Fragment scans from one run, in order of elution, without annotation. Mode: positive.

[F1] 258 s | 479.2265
Dominant, over 70% | 402.182
Minor, 10 to 30% | 477.302,384.172,382.178,285.185,191.105
Trace, up to 10% | 403.180,364.170,303.193,243.136,217.121,205.121,163.075,141.018

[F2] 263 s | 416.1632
Dominant, over 70% | 416.163
Minor, 10 to 30% | 398.155,361.106,260.060
Trace, up to 10% | 402.183,401.134,399.150,387.127,385.139,382.176,375.128,375.104,357.117,355.129,331.210,329.115,326.089,310.051,300.296,278.067,263.042,255.109,209.069

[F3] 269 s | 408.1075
Dominant, over 70% | 160.042
Major, 30 to 70% | 114.038
Minor, 10 to 30% | 201.068,161.070
Trace, up to 10% | 376.091,348.098,345.061,317.203,275.114,272.962,257.109,243.048,235.054,227.103,223.092,219.101,215.045,210.964,205.124,200.040,194.097,190.034,185.069,173.072,162.973,162.043,142.026,141.991,119.090,116.071,106.065,98.064

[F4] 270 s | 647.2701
Dominant, over 70% | 299.138
Major, 30 to 70% | 331.128,329.149,313.118
Minor, 10 to 30% | 629.260,415.317,345.140,327.133,314.116,301.118,300.139,299.103,283.105,271.109,255.111,253.101
Trace, up to 10% | 647.277,622.031,347.158,330.147,325.110,321.148,316.137,315.132,303.137,298.102,297.118,295.104,284.245,284.121,283.073,277.092,272.112,254.107,241.096,162.052

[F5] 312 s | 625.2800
Dominant, over 70% | 622.029
Minor, 10 to 30% | 623.033,540.005
Trace, up to 10% | 558.015,541.008,477.989,475.993,455.988,393.970

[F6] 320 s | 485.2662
Dominant, over 70% | 162.112
Minor, 10 to 30% | 324.167,163.123
Trace, up to 10% | 427.197,426.198,190.013,162.082

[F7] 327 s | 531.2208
Dominant, over 70% | 531.222,355.187
Major, 30 to 70% | 309.182
Minor, 10 to 30% | 356.194,310.184
Trace, up to 10% | 486.216,485.207,439.174,403.159,396.211,287.189,245.157,199.021,191.103,184.075

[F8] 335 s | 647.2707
Dominant, over 70% | 299.138
Minor, 10 to 30% | 647.270,443.179,441.163,300.143,255.112,205.097
Trace, up to 10% | 515.227,442.166,413.171,331.126,329.149,328.134,327.135,301.116,286.130,285.120,283.102,271.144,271.105,207.112,190.084,115.040

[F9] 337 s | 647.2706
Dominant, over 70% | 299.138
Minor, 10 to 30% | 647.272,441.165,300.141
Trace, up to 10% | 443.183,413.171,327.132,301.116,286.129,285.119,273.122,271.106,255.112,205.097,190.087,162.088

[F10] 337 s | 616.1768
Dominant, over 70% | 616.173
Major, 30 to 70% | 557.162
Minor, 10 to 30% | 558.168
Trace, up to 10% | 614.187,560.166,559.181,555.164,498.152,457.727,358.983,347.292,331.153,313.149,303.143,300.141,284.113,175.128,142.940

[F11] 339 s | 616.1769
Dominant, over 70% | 616.176
Major, 30 to 70% | 557.162
Minor, 10 to 30% | 558.167,313.154
Trace, up to 10% | 614.177,559.178,558.090,557.892,544.143,498.148,478.203,421.250,416.082,314.150,103.077

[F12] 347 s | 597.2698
Dominant, over 70% | 311.139,297.124
Major, 30 to 70% | 597.274
Minor, 10 to 30% | 312.143,298.127
Trace, up to 10% | 580.242,579.270,569.293,537.251,475.187,465.223,451.210,417.183,388.171,346.192,314.162,313.155,313.120,299.137,298.068,285.159,283.145,279.113,271.105,253.134,251.123,239.114,227.117

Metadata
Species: Homo sapiens
Instrument: maXis
Study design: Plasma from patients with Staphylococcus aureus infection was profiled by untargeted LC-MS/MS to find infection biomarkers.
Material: plasma
Project: S aureus infection biomarkers
